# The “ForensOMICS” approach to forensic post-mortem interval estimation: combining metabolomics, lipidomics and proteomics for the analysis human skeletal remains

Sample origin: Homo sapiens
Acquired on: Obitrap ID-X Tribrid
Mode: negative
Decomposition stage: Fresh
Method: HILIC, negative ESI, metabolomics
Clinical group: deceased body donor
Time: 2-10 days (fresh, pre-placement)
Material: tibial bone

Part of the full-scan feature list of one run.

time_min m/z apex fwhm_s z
1.66 608.303 6.6e4 5 -
1.66 891.418 6.5e4 5 -
1.66 463.205 6.5e4 4 -
1.66 398.166 6.3e4 4 -
1.66 470.186 6.0e4 4 -
1.66 371.155 5.8e4 6 -
1.66 606.286 5.8e4 5 -
1.66 383.205 5.8e4 4 -
1.66 625.294 5.8e4 6 -
1.66 724.362 5.7e4 8 -
1.66 556.274 5.7e4 7 -
1.66 489.221 5.6e4 3 -
1.66 629.285 5.6e4 5 -
1.66 640.331 5.5e4 5 -
1.66 637.325 5.5e4 13 -
1.66 592.309 5.1e4 7 -
1.66 637.293 4.9e4 7 -
1.66 782.368 4.8e4 6 -
1.66 411.236 4.6e4 5 -
1.66 663.108 4.6e4 4 -
1.66 543.239 4.3e4 5 -
1.66 423.199 4.0e4 4 -
1.66 728.352 3.7e4 3 -
1.67 414.197 1.5e5 4 -
1.67 382.171 1.3e5 5 -
1.67 485.235 1.2e5 5 -
1.67 608.256 1.1e5 4 -
1.67 539.245 1.1e5 5 -
1.67 384.187 1.0e5 4 -
1.67 400.182 9.9e4 4 -
1.67 455.224 9.4e4 5 -
1.67 484.202 9.1e4 4 -
1.67 541.260 9.0e4 5 -
1.67 586.318 9.0e4 2 -
1.67 444.208 9.0e4 6 -
1.67 515.245 8.8e4 4 -
1.67 529.261 8.3e4 5 -
1.67 417.071 8.3e4 4 -
1.67 584.302 8.2e4 5 -
1.67 453.209 8.1e4 5 -
1.67 507.255 7.9e4 3 -
1.67 430.192 7.9e4 4 -
1.67 378.153 7.1e4 4 -
1.67 454.192 7.0e4 5 -
1.67 653.326 6.9e4 6 -
1.67 468.207 6.8e4 7 -
1.67 743.204 6.2e4 3 -
1.67 543.276 6.1e4 8 -
1.67 713.312 5.7e4 4 -
1.67 402.198 5.7e4 3 -
1.67 584.266 5.6e4 8 -
1.67 663.344 5.5e4 3 -
1.67 356.192 5.5e4 5 -
1.67 683.337 5.3e4 5 -
1.67 451.230 5.0e4 5 -
1.67 474.218 4.9e4 6 -
1.67 655.304 4.8e4 6 -
1.67 563.243 4.7e4 4 -
1.67 635.316 4.5e4 6 -
1.67 592.270 4.3e4 4 -
1.68 363.142 1.5e5 5 -
1.68 440.213 1.3e5 6 -
1.68 375.216 1.2e5 4 1
1.68 469.240 1.2e5 6 -
1.68 428.213 1.2e5 5 -
1.68 355.247 1.1e5 5 -
1.68 442.192 1.1e5 5 -
1.68 473.235 1.0e5 4 -
1.68 580.271 1.0e5 5 -
1.68 385.171 1.0e5 4 -
1.68 554.292 1.0e5 6 -
1.68 509.235 9.4e4 6 -
1.68 551.234 9.3e4 4 -
1.68 382.208 9.3e4 5 -
1.68 458.986 8.8e4 5 -
1.68 741.139 8.8e4 4 -
1.68 513.266 8.8e4 6 -
1.68 452.213 8.8e4 5 -
1.68 523.250 8.8e4 6 -
1.68 427.230 8.6e4 6 -
1.68 357.263 8.4e4 4 -
1.68 441.210 8.3e4 5 -
1.68 458.223 8.3e4 4 -
1.68 479.224 8.2e4 4 -
1.68 438.197 8.1e4 6 -
1.68 515.282 7.8e4 7 -
1.68 408.187 7.7e4 5 -
1.68 371.242 7.5e4 4 -
1.68 625.448 7.4e4 2 -
1.68 609.299 7.1e4 4 -
1.68 557.055 7.1e4 3 -
1.68 484.239 7.1e4 6 -
1.68 727.123 7.1e4 3 -
1.68 424.181 7.0e4 5 -
1.68 538.261 6.7e4 5 -
1.68 526.263 6.5e4 6 -
1.68 352.219 6.5e4 4 -
1.68 399.186 6.4e4 6 -
1.68 372.187 6.0e4 2 -
1.68 649.328 5.9e4 10 -
